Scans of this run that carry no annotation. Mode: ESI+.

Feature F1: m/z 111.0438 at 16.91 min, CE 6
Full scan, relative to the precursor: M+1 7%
110.0379(1)  110.0670(3)  111.0434(100)  111.0864(4)

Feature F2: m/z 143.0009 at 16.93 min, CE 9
100.9568(83)  116.1061(100)  125.9622(78)  128.0699(82)

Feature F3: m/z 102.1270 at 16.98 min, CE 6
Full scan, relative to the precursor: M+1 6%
102.0913(8)  102.1268(100)  102.4319(1)

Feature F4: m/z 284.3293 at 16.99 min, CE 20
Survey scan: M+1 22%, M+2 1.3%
100.0770(1)  107.0833(2)  110.1027(1)  125.0580(1)  133.0851(3)  147.0775(2)  196.0940(1)  212.1157(1)  213.1606(1)  215.0907(2)  240.2318(2)  241.1159(2)  241.1295(2)  284.3292(100)

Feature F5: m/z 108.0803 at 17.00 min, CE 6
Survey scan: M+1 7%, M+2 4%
107.0499(1)  107.0725(2)  108.0803(100)  108.3301(1)

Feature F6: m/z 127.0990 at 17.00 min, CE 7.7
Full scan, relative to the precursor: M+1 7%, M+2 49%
108.9837(35)  109.0019(66)  111.0770(42)  112.0965(100)

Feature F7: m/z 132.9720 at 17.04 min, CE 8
105.0675(16)  107.0371(8)  130.0640(11)  132.9715(100)

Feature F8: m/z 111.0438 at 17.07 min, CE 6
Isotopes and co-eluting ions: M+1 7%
110.0369(1)  110.0527(1)  111.0439(100)  111.0786(3)

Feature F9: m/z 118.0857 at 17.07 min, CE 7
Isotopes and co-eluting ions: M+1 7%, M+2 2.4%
106.9213(5)  118.0855(100)

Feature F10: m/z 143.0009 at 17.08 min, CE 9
100.0352(28)  100.9569(27)  102.9684(50)  110.0587(100)  116.0460(42)  128.0581(60)  142.9999(72)

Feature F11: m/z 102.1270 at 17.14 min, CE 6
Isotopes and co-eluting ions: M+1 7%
101.1074(1)  102.0899(8)  102.1269(100)

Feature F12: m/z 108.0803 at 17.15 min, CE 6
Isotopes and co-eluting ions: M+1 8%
107.0483(3)  107.0714(6)  107.0881(5)  108.0554(4)  108.0803(100)

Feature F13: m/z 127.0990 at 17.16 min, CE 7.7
109.0019(36)  110.0333(43)  110.1025(44)  111.0076(43)  111.9927(23)  112.0977(100)

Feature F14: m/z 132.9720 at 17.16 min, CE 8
102.0904(76)  102.9260(49)  105.0674(55)  106.0659(100)  119.0832(35)

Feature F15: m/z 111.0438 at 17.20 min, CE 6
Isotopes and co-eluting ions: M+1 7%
110.0369(1)  110.0700(1)  111.0436(100)  111.0786(3)  111.1180(1)

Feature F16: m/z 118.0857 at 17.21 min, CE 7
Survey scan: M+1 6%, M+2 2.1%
118.0855(100)  118.4367(1)

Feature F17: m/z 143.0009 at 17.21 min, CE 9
100.8940(16)  102.9260(23)  114.9829(35)  115.0511(100)  127.0214(18)  128.0580(53)

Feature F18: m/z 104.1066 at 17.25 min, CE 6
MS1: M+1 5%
103.1309(6)  104.1066(100)

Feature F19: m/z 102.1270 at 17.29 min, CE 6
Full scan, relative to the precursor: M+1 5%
101.0791(2)  102.0907(10)  102.1266(100)

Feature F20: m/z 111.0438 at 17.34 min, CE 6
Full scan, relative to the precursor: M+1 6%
111.0436(100)  111.0765(4)  111.0887(3)

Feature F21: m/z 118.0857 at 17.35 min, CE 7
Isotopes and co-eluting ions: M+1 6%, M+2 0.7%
116.9916(2)  118.0855(100)

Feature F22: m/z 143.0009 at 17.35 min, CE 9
102.9684(78)  103.0073(41)  110.0222(100)  111.0430(98)  114.9829(30)  127.0198(64)  143.0008(51)

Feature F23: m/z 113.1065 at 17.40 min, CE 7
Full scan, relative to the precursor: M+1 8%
111.0405(1)  113.1063(100)

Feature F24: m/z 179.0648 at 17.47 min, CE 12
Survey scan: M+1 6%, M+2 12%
102.0103(7)  103.0123(9)  104.0103(5)  117.0538(3)  118.9891(3)  119.9854(4)  120.0303(4)  120.9811(5)  121.0231(100)  122.0248(5)  123.0173(4)  130.0640(3)  162.0497(9)  179.0644(4)

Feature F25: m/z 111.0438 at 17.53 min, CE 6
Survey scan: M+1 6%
110.0569(1)  111.0438(100)  111.0786(5)

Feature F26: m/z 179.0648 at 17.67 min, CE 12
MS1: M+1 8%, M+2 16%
103.0147(5)  104.0075(3)  113.9593(2)  115.0390(2)  118.9836(3)  119.0439(3)  120.9628(2)  120.9816(3)  121.0233(100)  122.0266(6)  123.0171(3)  161.0535(2)  162.0491(3)  179.0653(10)

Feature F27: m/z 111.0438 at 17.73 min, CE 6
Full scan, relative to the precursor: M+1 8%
111.0433(100)  111.0801(7)

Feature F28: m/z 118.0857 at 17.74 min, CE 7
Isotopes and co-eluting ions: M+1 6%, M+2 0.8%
117.0208(2)  118.0853(100)

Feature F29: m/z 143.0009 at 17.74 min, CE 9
100.9302(76)  103.0120(82)  111.0419(60)  111.9780(33)  112.0750(100)  114.9673(28)  124.0238(56)  124.9207(16)  125.0587(37)  126.0248(29)  128.0650(31)

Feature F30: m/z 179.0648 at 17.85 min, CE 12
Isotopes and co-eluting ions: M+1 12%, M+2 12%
103.0131(12)  118.9851(3)  119.9913(6)  120.0454(3)  120.9838(3)  121.0229(100)  122.0258(11)  123.0171(5)  128.0228(3)  141.0471(3)  142.0446(3)  157.0136(3)  160.0713(4)  179.0643(9)

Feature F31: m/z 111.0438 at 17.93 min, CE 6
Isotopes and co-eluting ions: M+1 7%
110.0698(1)  111.0436(100)  111.0801(6)  111.1318(1)

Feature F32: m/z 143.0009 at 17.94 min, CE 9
100.0353(65)  100.9563(26)  112.9675(43)  125.0220(72)  143.0009(100)

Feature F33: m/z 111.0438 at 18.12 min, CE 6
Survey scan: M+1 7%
110.9570(1)  111.0435(100)  111.0771(3)

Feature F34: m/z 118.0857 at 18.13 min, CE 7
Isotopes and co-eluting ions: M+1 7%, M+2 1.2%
103.0617(3)  118.0860(100)

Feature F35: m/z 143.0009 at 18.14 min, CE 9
100.9569(60)  103.9567(55)  115.0866(24)  125.0223(65)  126.0103(100)  127.0237(100)  143.0012(88)

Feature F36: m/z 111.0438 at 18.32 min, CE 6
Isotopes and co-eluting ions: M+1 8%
110.0588(3)  111.0440(100)  111.0773(1)

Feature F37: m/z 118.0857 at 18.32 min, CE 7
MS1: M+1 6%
118.0631(3)  118.0853(100)  118.1185(2)

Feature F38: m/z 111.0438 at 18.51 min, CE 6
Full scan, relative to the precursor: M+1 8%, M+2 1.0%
111.0438(100)  111.0805(2)  111.0989(1)

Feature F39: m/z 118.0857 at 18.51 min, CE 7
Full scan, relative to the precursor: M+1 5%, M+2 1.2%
117.0498(2)  117.0876(2)  117.1114(1)  118.0631(1)  118.0854(100)

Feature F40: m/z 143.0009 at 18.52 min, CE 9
100.8939(100)  100.9163(6)  117.0707(38)  126.0130(55)  127.0230(20)  128.0463(68)

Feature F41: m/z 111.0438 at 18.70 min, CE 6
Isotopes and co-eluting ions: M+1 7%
110.0698(1)  111.0218(1)  111.0438(100)  111.0790(2)

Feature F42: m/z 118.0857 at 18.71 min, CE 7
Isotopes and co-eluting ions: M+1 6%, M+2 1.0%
101.0164(1)  102.0904(1)  118.0857(100)

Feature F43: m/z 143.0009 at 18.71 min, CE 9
102.9472(10)  108.0660(13)  116.0720(14)  124.0393(100)  142.9984(31)

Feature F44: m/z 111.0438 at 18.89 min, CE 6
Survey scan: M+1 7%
111.0438(100)  111.0809(6)  111.1613(1)

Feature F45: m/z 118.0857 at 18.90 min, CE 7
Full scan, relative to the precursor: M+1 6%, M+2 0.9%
101.0160(1)  102.0551(1)  118.0856(100)

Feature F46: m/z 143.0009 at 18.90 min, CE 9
100.0336(94)  102.0119(67)  107.0870(50)  118.0277(85)  143.0008(100)

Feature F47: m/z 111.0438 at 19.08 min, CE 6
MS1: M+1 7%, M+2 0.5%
110.0604(2)  111.0439(100)  111.0779(2)  111.4884(1)

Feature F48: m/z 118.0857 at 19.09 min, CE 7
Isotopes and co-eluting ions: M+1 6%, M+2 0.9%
116.9933(1)  117.0687(1)  118.0856(100)

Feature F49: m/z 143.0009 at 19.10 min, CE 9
100.0350(100)  101.9742(90)  113.0598(58)  116.0722(96)

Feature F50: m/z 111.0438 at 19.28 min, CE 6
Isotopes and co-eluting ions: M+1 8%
111.0440(100)

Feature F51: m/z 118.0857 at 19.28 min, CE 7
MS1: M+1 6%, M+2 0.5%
118.0854(100)  118.1261(1)

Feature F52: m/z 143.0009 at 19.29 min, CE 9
110.9521(100)  115.0535(78)  125.9838(61)  127.0240(33)  129.0650(55)

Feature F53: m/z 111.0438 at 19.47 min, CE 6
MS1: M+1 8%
110.0710(1)  111.0433(100)  111.0802(5)  111.2495(2)

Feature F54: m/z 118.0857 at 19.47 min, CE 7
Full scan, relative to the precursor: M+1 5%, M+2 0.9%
117.0197(1)  118.0852(100)

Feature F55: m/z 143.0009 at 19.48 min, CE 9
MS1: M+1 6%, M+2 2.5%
100.0346(91)  100.9698(37)  111.0439(71)  114.0657(35)  115.0838(15)  117.0716(27)  125.0264(77)  126.0326(89)  127.0201(100)  143.0008(25)

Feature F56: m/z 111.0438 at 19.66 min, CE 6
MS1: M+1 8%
111.0438(100)  111.0806(4)  111.1026(1)

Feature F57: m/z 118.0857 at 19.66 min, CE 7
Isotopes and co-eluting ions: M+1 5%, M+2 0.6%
101.0166(1)  118.0857(100)

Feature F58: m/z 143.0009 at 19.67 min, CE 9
100.0426(89)  100.9289(19)  102.9446(81)  111.0452(100)  115.0506(67)

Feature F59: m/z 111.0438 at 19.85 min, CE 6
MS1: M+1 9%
110.1027(2)  111.0434(100)  111.0811(2)

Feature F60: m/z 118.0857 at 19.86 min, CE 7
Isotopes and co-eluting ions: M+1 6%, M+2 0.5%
117.0197(1)  118.0855(100)

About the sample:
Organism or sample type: Homo sapiens
Instrument: Agilent 6550 QTOF
This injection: method: RPLC positive mode; material: follicular fluid; clinical group: unexplained infertility; fertility status: UI; sample source: Follicular fluid
Data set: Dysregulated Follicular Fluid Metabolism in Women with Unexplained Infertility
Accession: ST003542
